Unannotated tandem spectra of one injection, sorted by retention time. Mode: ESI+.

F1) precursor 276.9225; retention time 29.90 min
pic 275.0959 / 8
pic 259.1233 / 26
pic 257.1609 / 5
pic 231.1077 / 4
pic 217.0575 / 100
pic 214.9182 / 3
pic 203.1356 / 5
pic 199.1089 / 10

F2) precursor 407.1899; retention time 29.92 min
pic 407.1853 / 4
pic 361.1927 / 25
pic 360.1669 / 100

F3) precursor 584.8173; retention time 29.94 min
pic 576.3133 / 14
pic 564.0903 / 9
pic 562.8140 / 21
pic 541.2485 / 7
pic 540.6175 / 13
pic 464.0220 / 6
pic 459.2479 / 50
pic 458.5267 / 100
pic 450.7377 / 13
pic 449.9153 / 26
pic 443.3523 / 5
pic 428.9956 / 6
pic 399.4881 / 16
pic 397.0657 / 5
pic 385.1060 / 20
pic 377.6875 / 33
pic 355.7153 / 38
pic 353.0007 / 6
pic 341.0808 / 14
pic 309.1389 / 9
pic 297.0720 / 7
pic 265.0669 / 15
pic 242.9809 / 9
pic 221.0180 / 26
pic 208.1575 / 5
pic 199.0488 / 12
pic 177.0775 / 15
pic 133.0623 / 11

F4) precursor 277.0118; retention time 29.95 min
pic 259.1511 / 16
pic 234.9884 / 9
pic 217.0280 / 100
pic 199.0592 / 5

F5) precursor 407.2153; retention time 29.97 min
pic 407.2133 / 4
pic 361.1362 / 26
pic 360.1032 / 100

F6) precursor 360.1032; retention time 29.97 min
pic 342.8808 / 100
pic 319.0016 / 57
pic 316.9961 / 12
pic 314.9884 / 18
pic 300.9221 / 15
pic 287.3246 / 13
pic 282.8971 / 10
pic 210.0194 / 24

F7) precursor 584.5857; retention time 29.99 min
pic 576.5908 / 6
pic 564.3383 / 5
pic 563.6631 / 5
pic 562.5967 / 14
pic 540.8487 / 14
pic 459.7973 / 7
pic 458.8140 / 100
pic 450.3566 / 27
pic 421.4273 / 5
pic 399.7785 / 11
pic 385.0840 / 7
pic 378.2832 / 4
pic 356.3604 / 5
pic 353.1482 / 5
pic 341.1938 / 6
pic 309.0250 / 7
pic 295.3660 / 7
pic 265.0578 / 7
pic 252.2111 / 4
pic 243.0126 / 4
pic 221.1464 / 18
pic 199.0606 / 5
pic 177.0390 / 8
pic 133.0488 / 11

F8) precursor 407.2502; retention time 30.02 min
pic 361.1337 / 25
pic 360.1254 / 100

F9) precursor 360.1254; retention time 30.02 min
pic 342.9088 / 100
pic 342.0289 / 32
pic 318.8410 / 13
pic 314.7510 / 9
pic 312.8665 / 17
pic 304.1220 / 6
pic 262.7859 / 12

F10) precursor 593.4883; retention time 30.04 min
pic 591.1920 / 4
pic 586.2268 / 5
pic 585.3658 / 70
pic 584.6867 / 100
pic 576.1321 / 4
pic 575.1987 / 4
pic 458.7707 / 9
pic 377.8774 / 3
pic 309.2296 / 10

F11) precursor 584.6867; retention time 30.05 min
pic 576.1739 / 21
pic 564.2559 / 16
pic 563.0482 / 28
pic 562.2849 / 12
pic 560.8298 / 9
pic 540.8474 / 36
pic 531.5929 / 9
pic 459.2879 / 100
pic 450.9093 / 16
pic 450.0239 / 38
pic 447.1331 / 8
pic 436.7670 / 6
pic 397.0428 / 7
pic 386.0985 / 7
pic 385.1057 / 22
pic 377.7844 / 41
pic 341.0636 / 22
pic 334.1874 / 9
pic 309.1747 / 14
pic 297.1714 / 6
pic 296.2000 / 8
pic 274.2173 / 7
pic 265.1315 / 10
pic 243.0951 / 12
pic 221.0942 / 32
pic 199.0367 / 22
pic 177.0931 / 23
pic 133.0778 / 21

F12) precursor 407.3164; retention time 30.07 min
pic 361.2207 / 26
pic 360.1615 / 100

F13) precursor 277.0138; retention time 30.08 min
pic 259.0836 / 14
pic 216.9754 / 100
pic 214.8497 / 5
pic 202.8637 / 4
pic 199.0670 / 23

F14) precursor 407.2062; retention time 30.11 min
pic 362.1822 / 3
pic 361.2366 / 25
pic 360.1085 / 100

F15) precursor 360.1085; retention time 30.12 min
pic 343.0117 / 100
pic 330.9815 / 14
pic 323.9653 / 11
pic 318.8895 / 37
pic 315.8483 / 43
pic 305.1740 / 12
pic 249.2279 / 9
pic 209.2174 / 7

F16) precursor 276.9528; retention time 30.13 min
pic 258.9993 / 3
pic 230.9158 / 4
pic 216.9965 / 100
pic 198.9824 / 12
pic 172.0046 / 4

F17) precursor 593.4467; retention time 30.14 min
pic 585.8237 / 15
pic 584.8023 / 100
pic 575.8290 / 5
pic 574.8105 / 3
pic 458.5522 / 5
pic 310.2295 / 4
pic 309.1921 / 12

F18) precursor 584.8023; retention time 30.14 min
pic 576.5536 / 8
pic 575.9158 / 7
pic 564.1216 / 9
pic 562.8000 / 18
pic 540.8218 / 19
pic 458.7234 / 100
pic 450.1008 / 29
pic 443.7831 / 6
pic 436.7260 / 8
pic 421.4742 / 7
pic 414.7377 / 5
pic 397.1432 / 4
pic 385.1508 / 10
pic 377.7559 / 31
pic 356.7679 / 5
pic 355.7769 / 34
pic 341.2326 / 14
pic 334.2672 / 7
pic 309.2369 / 6
pic 273.3362 / 23
pic 265.2400 / 11
pic 252.7809 / 5
pic 230.2509 / 5
pic 221.8119 / 4
pic 220.9456 / 20
pic 199.0708 / 6
pic 177.1287 / 15
pic 133.0299 / 11

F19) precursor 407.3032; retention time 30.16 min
pic 362.1231 / 3
pic 361.1132 / 27
pic 360.1719 / 100

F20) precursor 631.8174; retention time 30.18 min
pic 406.1567 / 100
pic 378.1520 / 7
pic 276.9290 / 13
pic 248.9824 / 57
pic 217.0005 / 4

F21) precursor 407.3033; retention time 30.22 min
pic 362.1375 / 3
pic 361.1902 / 25
pic 360.1627 / 100

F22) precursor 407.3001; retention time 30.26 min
pic 362.2415 / 4
pic 361.1432 / 28
pic 360.1102 / 100

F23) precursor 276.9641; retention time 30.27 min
pic 259.0048 / 16
pic 235.2852 / 18
pic 233.9014 / 6
pic 217.0807 / 100
pic 199.0419 / 20

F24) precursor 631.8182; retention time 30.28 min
pic 406.0746 / 100
pic 378.1448 / 6
pic 277.0415 / 15
pic 248.9659 / 61
pic 216.8923 / 4

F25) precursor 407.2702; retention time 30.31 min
pic 362.1725 / 4
pic 361.2352 / 26
pic 360.1320 / 100

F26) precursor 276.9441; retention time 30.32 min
pic 259.0765 / 31
pic 217.0560 / 100
pic 199.0769 / 22

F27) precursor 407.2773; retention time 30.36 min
pic 362.1565 / 3
pic 361.1874 / 28
pic 360.1474 / 100

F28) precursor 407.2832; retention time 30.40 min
pic 362.1720 / 4
pic 361.0964 / 29
pic 360.1669 / 100

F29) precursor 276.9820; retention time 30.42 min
pic 276.9823 / 8
pic 258.9599 / 18
pic 245.7654 / 3
pic 216.9948 / 100
pic 198.9918 / 14

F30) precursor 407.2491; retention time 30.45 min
pic 362.1538 / 4
pic 361.1501 / 23
pic 360.2131 / 100

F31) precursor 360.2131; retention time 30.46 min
pic 342.9582 / 100
pic 332.8498 / 30
pic 317.9051 / 16
pic 314.9055 / 26
pic 313.2076 / 15
pic 280.7874 / 13
pic 275.0113 / 12
pic 273.0377 / 27
pic 261.2489 / 13

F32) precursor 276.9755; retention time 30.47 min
pic 258.9042 / 15
pic 230.9383 / 10
pic 216.9920 / 100
pic 198.9213 / 10
pic 151.0968 / 5

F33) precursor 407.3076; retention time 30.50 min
pic 361.2246 / 28
pic 360.1307 / 100

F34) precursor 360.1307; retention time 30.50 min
pic 343.2188 / 19
pic 318.8443 / 100
pic 315.0876 / 42
pic 283.2202 / 21
pic 275.8767 / 16
pic 251.0958 / 14

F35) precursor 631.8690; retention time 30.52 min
pic 406.1904 / 100
pic 378.1780 / 6
pic 276.9513 / 14
pic 248.9188 / 58
pic 217.0771 / 4

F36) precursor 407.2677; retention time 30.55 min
pic 362.1558 / 3
pic 361.1712 / 27
pic 360.2122 / 100

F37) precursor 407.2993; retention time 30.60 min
pic 362.2132 / 3
pic 361.1596 / 24
pic 360.1371 / 100

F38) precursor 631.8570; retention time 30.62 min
pic 612.9111 / 3
pic 406.1114 / 100
pic 378.2029 / 6
pic 277.0585 / 15
pic 248.9753 / 58
pic 217.0398 / 4

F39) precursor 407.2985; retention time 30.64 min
pic 362.1620 / 3
pic 361.1615 / 25
pic 360.2071 / 100

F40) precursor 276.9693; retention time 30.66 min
pic 259.1013 / 30
pic 233.2036 / 5
pic 231.2664 / 3
pic 217.0179 / 100
pic 109.1387 / 4

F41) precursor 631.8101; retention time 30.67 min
pic 612.9385 / 3
pic 406.0992 / 100
pic 378.0851 / 8
pic 276.9387 / 16
pic 248.8797 / 61
pic 216.9872 / 4

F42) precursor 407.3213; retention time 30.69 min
pic 362.1524 / 4
pic 361.1238 / 24
pic 360.1836 / 100

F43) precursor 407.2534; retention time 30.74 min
pic 362.2328 / 3
pic 361.2244 / 26
pic 360.1703 / 100

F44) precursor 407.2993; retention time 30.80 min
pic 362.1909 / 4
pic 361.1974 / 29
pic 360.1646 / 100

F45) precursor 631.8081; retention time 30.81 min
pic 406.1644 / 100
pic 378.1725 / 6
pic 277.0728 / 17
pic 248.9493 / 62
pic 216.9988 / 4

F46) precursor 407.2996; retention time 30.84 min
pic 362.1815 / 3
pic 361.1189 / 27
pic 360.1407 / 100

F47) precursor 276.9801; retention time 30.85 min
pic 276.9787 / 14
pic 236.0805 / 3
pic 235.2390 / 14
pic 231.0282 / 4
pic 216.9845 / 100
pic 215.0251 / 6

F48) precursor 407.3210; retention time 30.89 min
pic 361.1935 / 28
pic 360.1381 / 100

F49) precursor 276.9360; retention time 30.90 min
pic 259.2089 / 13
pic 217.0306 / 100
pic 199.1120 / 5

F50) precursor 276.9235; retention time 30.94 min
pic 258.9976 / 8
pic 234.1788 / 3
pic 216.8705 / 100
pic 199.0980 / 11

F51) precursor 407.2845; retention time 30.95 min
pic 362.2458 / 3
pic 361.2403 / 25
pic 360.1302 / 100

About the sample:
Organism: Natronocalculus amylovorans
Instrument: LTQ XL
Preparation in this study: Freeze-dried biomass extracted by modified Bligh-Dyer, redissolved in hexane:isopropanol:water, analysed by normal-phase HPLC-ion trap MS (LTQ XL).
Sample: setting: hypersaline lake isolate; material: archaeal biomass lipid extract
Title: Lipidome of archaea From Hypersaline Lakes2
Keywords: amylolytic natronoarchaea, sulfur-respiring haloarchaea, hypersaline lakes, lipids, archaea
